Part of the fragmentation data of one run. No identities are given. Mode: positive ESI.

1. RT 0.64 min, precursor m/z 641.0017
15-50% at m/z 155.0038 / 195.0991 / 258.0716 / 290.0567 / 391.4518 / 444.0521 / 464.9484 / 490.0662 / 498.5509 / 501.0130 / 508.9852 / 517.9625 / 542.0008 / 545.1642 / 551.8670 / 573.9138 / 578.9482 / 604.0192 / 604.3811 / 638.3487.
50-100% at m/z 602.0260 / 641.0000.

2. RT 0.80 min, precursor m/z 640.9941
50-100% at m/z 211.2680 / 232.9268 / 247.9433 / 274.9251 / 298.7317 / 312.0897 / 318.9954 / 321.9763 / 418.9453 / 420.3713 / 439.4299 / 476.0284 / 479.0765 / 493.2744 / 502.9845 / 518.0276 / 522.9359 / 537.0316 / 545.9586 / 597.4283 / 605.0103 / 624.8497.

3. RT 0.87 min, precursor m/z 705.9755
0-15% at m/z 82.9441 / 83.0206 / 316.9869 / 345.0276 / 357.3764 / 358.8397 / 362.0177 / 366.3665 / 415.9696 / 422.9528 / 426.0761 / 426.8187 / 426.9167 / 453.9511 / 499.8355 / 521.6775 / 574.1437 / 588.9039 / 645.0157 / 667.1691.
15-50% at m/z 705.9795.
50-100% at m/z 644.0103.

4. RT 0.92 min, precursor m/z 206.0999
0-15% at m/z 118.0624 / 132.0797 / 140.0534 / 143.0697 / 144.0017 / 144.0508 / 144.0785 / 147.0614 / 189.0679.
15-50% at m/z 146.0597.
50-100% at m/z 188.0714.

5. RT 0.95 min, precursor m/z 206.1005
0-15% at m/z 118.0632 / 119.0684 / 132.0812 / 142.0676 / 144.0796 / 159.0939 / 170.0613 / 188.0356 / 189.0731.
15-50% at m/z 146.0608.
50-100% at m/z 188.0713.

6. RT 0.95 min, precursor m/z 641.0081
15-50% at m/z 233.0566 / 235.0059 / 240.1357 / 288.9329 / 302.9157 / 334.1252 / 377.1537 / 381.0181 / 385.8621 / 392.9573 / 409.4510 / 457.9738 / 473.0705 / 474.6558 / 541.0015 / 558.4236 / 574.0474 / 619.9915 / 622.0395 / 633.7680.
50-100% at m/z 602.0289 / 641.0042.

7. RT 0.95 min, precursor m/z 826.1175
0-15% at m/z 125.9961 / 170.0658 / 203.0486 / 224.0632 / 274.9870 / 319.0160 / 401.0986 / 431.9711 / 477.9648 / 490.0018 / 490.9178 / 527.5193 / 540.0024 / 557.9769 / 602.9548 / 639.0767 / 691.8333 / 723.9946.
15-50% at m/z 188.0728 / 205.0985 / 644.0135.
50-100% at m/z 622.0283.

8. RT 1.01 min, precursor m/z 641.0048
15-50% at m/z 163.1184 / 211.0218 / 232.9843 / 251.0717 / 286.8904 / 328.8781 / 338.1010 / 359.1796 / 379.9396 / 399.0789 / 437.9890 / 458.9056 / 465.0134 / 480.9149 / 486.1876 / 518.0006 / 562.1075 / 603.0411 / 622.0180 / 637.9751.
50-100% at m/z 317.1511 / 602.0283.

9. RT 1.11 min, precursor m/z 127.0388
0-15% at m/z 97.0600 / 102.9677 / 108.0406 / 114.9643 / 118.0296.
50-100% at m/z 84.9604 / 127.0394.

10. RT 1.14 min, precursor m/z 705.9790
0-15% at m/z 247.9608 / 334.0176 / 396.9450 / 416.2936 / 424.0127 / 424.0961 / 518.0067 / 524.4108 / 550.8857 / 559.0512 / 575.6130 / 579.9128 / 581.0984 / 587.4529 / 591.0020 / 609.6299 / 643.8158 / 646.8248 / 655.4014 / 705.9818.
15-50% at m/z 645.0201.
50-100% at m/z 644.0129.

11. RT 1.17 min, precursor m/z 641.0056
15-50% at m/z 125.9900 / 191.9060 / 289.9502 / 312.6698 / 314.9936 / 352.0081 / 395.9692 / 438.4378 / 439.9759 / 440.6518 / 456.9927 / 477.9350 / 498.8201 / 531.7788 / 550.0623 / 581.9986 / 601.9176 / 622.0364 / 624.2179 / 637.9797.
50-100% at m/z 602.0287 / 641.0112.

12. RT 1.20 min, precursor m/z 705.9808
0-15% at m/z 122.9878 / 225.0056 / 266.9822 / 315.1808 / 331.8997 / 374.9755 / 393.9004 / 424.2435 / 485.5911 / 497.9103 / 499.9115 / 510.1429 / 518.0087 / 548.9702 / 554.3618 / 602.0201 / 608.9576 / 641.0030 / 661.2997.
15-50% at m/z 645.0179.
50-100% at m/z 644.0117 / 705.9785.

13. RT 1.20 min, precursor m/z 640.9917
15-50% at m/z 212.1191 / 265.9446 / 292.0677 / 292.9841 / 313.9342 / 367.1902 / 379.9550 / 399.0123 / 414.9193 / 447.2139 / 454.8821 / 474.4930 / 476.9754 / 495.1873 / 498.2500 / 510.6650 / 513.9544 / 540.0194 / 562.0200 / 582.0234.
50-100% at m/z 602.0195 / 640.9989.

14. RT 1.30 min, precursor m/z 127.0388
0-15% at m/z 81.0720 / 83.0841 / 85.9630 / 97.0334.
15-50% at m/z 84.9595 / 102.9709 / 109.0310.
50-100% at m/z 127.0409.

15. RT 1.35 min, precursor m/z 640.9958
0-15% at m/z 168.0031 / 310.9954 / 359.0125 / 380.8753 / 393.9384 / 420.0009 / 499.4756 / 519.4979 / 539.8713 / 599.8956 / 603.0386.
15-50% at m/z 269.9376 / 337.0045 / 475.9129 / 488.5446 / 518.0045 / 546.5274 / 562.0329 / 568.3503 / 587.9308.
50-100% at m/z 602.0166 / 640.9977.

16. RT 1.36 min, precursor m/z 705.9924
0-15% at m/z 167.0300 / 240.9739 / 278.3365 / 320.1938 / 338.2038 / 361.0241 / 367.0338 / 370.1563 / 383.4534 / 393.9604 / 447.9377 / 565.0474 / 565.3824 / 586.8105 / 591.9350 / 610.9857 / 622.0218 / 643.9083 / 686.0256.
15-50% at m/z 602.0215 / 645.0170.
50-100% at m/z 644.0134.

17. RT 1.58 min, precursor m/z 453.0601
0-15% at m/z 156.0733 / 157.9873 / 184.0032 / 200.0051 / 204.1285 / 219.0342 / 238.0299 / 240.0406 / 258.0499 / 263.1277 / 272.7298 / 280.0011.
15-50% at m/z 192.0383 / 210.0444 / 218.0099 / 220.0309 / 264.0190 / 273.0298 / 283.0342 / 300.0450.
50-100% at m/z 282.0283 / 453.0637.

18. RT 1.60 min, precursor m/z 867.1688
0-15% at m/z 162.0533 / 202.0128 / 220.0304 / 238.0402 / 359.0403 / 419.4714 / 450.5515 / 522.6005 / 530.9332 / 556.5334 / 698.0540 / 717.6144.
15-50% at m/z 246.0153 / 264.0185 / 300.0405 / 454.0598 / 454.0843 / 471.0714 / 660.1161 / 661.1152.
50-100% at m/z 282.0298 / 453.0630.

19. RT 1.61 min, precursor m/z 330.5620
0-15% at m/z 163.0662 / 190.0205 / 208.0316 / 209.0747 / 210.0476 / 211.0468 / 217.0143 / 228.0541 / 254.0324 / 256.0172 / 264.0173 / 272.0446 / 300.0380 / 303.0426.
15-50% at m/z 149.0615 / 192.0416 / 208.0620 / 220.0265 / 238.0413 / 256.0491.
50-100% at m/z 162.0554 / 282.0288.

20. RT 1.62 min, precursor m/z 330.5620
0-15% at m/z 123.1136 / 149.0535 / 191.0297 / 208.0274 / 220.0241 / 224.0199 / 238.0764 / 254.0392 / 273.0341 / 301.0069 / 314.2518.
15-50% at m/z 163.0577 / 190.0530 / 202.0181 / 208.0622 / 210.0452 / 238.0407 / 256.0532 / 264.0179 / 300.0417.
50-100% at m/z 162.0550 / 282.0291.

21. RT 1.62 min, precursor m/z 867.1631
0-15% at m/z 202.0205 / 220.0320 / 238.0433 / 263.9828 / 283.0303 / 455.0675 / 472.0495 / 472.0890 / 582.6626 / 658.7188 / 661.1362 / 662.6029 / 691.9502 / 789.7284.
15-50% at m/z 246.0061 / 256.0528 / 282.0294 / 454.0642 / 471.0700 / 660.1162.
50-100% at m/z 264.0182 / 453.0602.

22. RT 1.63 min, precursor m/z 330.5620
0-15% at m/z 163.0567 / 164.0673 / 191.0538 / 193.0508 / 228.0266 / 228.0584 / 236.0149 / 238.0366 / 264.0178 / 283.0328 / 304.9553.
15-50% at m/z 149.0618 / 190.0522 / 202.0176 / 208.0632 / 210.0451 / 254.0374 / 256.0523 / 284.0417 / 300.0390.
50-100% at m/z 162.0563 / 282.0289.

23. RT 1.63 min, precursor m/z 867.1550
0-15% at m/z 231.0913 / 246.0322 / 252.0341 / 428.0320 / 446.5228 / 453.0163 / 454.4758 / 455.0448 / 456.0593 / 472.0656 / 505.4629 / 531.9792 / 643.9979 / 660.0566 / 811.5388.
15-50% at m/z 264.0241 / 282.0286 / 454.0697 / 471.0717 / 660.1131 / 661.1187.
50-100% at m/z 453.0595.

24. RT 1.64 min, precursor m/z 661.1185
0-15% at m/z 209.0651 / 252.0274 / 256.0480 / 264.3146 / 273.0247 / 300.0438 / 450.6881 / 453.0052 / 455.0636 / 472.0717 / 509.0341 / 588.9955.
15-50% at m/z 162.0569 / 208.0606 / 238.0383 / 246.0093 / 264.0245 / 454.0585 / 471.1051.
50-100% at m/z 282.0309 / 453.0629 / 471.0689.

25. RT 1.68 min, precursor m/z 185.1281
0-15% at m/z 97.9689 / 102.9699 / 118.0343 / 118.9445 / 135.0113 / 136.9435 / 138.9920 / 139.9638 / 142.9625 / 143.0026 / 143.9623 / 152.0620 / 161.9708 / 162.9087 / 163.0284 / 163.1096 / 163.9439 / 181.0147 / 185.1300.
15-50% at m/z 162.0044 / 171.0379.
50-100% at m/z 162.0347.

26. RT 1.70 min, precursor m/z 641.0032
15-50% at m/z 186.9853 / 201.0044 / 262.8798 / 318.9833 / 357.2917 / 389.8940 / 414.9752 / 426.0432 / 435.1920 / 455.9860 / 500.4470 / 527.1117 / 547.1296 / 548.6497 / 562.0066 / 563.9214 / 586.8475 / 602.0313 / 603.0118 / 622.0151 / 622.6182.
50-100% at m/z 641.0112.

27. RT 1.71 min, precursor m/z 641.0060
0-15% at m/z 224.9713 / 264.9746 / 266.1086 / 285.9073 / 286.9269 / 291.0278 / 312.0061 / 323.0082 / 328.9685 / 365.0935 / 381.9979 / 391.4504 / 400.8990 / 434.1561 / 484.0349 / 497.3225 / 499.0545 / 540.0037 / 569.4930 / 631.7111.
15-50% at m/z 602.0209.
50-100% at m/z 641.0076.

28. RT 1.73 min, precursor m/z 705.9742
0-15% at m/z 84.9090 / 230.0514 / 420.9603 / 428.1204 / 428.8752 / 481.4843 / 498.0147 / 518.0023 / 538.9022 / 601.9938 / 602.0219 / 603.0729 / 606.9304 / 622.0237 / 635.5260 / 640.9965 / 643.0444 / 645.0107 / 655.9659 / 690.2303.
15-50% at m/z 705.9753.
50-100% at m/z 644.0112.

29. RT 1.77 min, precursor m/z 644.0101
0-15% at m/z 266.0133 / 274.9326 / 277.9236 / 303.1199 / 317.0272 / 332.9313 / 366.9003 / 385.9271 / 393.9710 / 509.3712 / 529.3345 / 566.4849 / 582.0206 / 602.0237 / 602.2764 / 603.0342 / 609.2930 / 619.9776 / 640.4410 / 641.0190 / 641.4943.
50-100% at m/z 644.0120.

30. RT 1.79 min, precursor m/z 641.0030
15-50% at m/z 125.0087 / 127.0892 / 202.9740 / 211.9633 / 286.8946 / 309.0075 / 337.7393 / 354.9989 / 357.9821 / 359.1925 / 401.9411 / 415.3028 / 506.1552 / 517.9953 / 531.6697 / 573.0118 / 582.0182 / 601.9628 / 622.0354 / 635.9796.
50-100% at m/z 602.0262 / 641.0024.

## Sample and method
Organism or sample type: Homo sapiens
Instrument: impact
Preparation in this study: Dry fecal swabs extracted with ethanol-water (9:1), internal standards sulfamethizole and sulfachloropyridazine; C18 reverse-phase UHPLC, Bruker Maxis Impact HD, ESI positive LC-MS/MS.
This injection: clinical group: healthy; material: feces; method: C18 reverse phase, ESI positive, Maxis Impact HD; extract: ethanol-water (9:1); time: day 6
Title: Malawi Legume Study
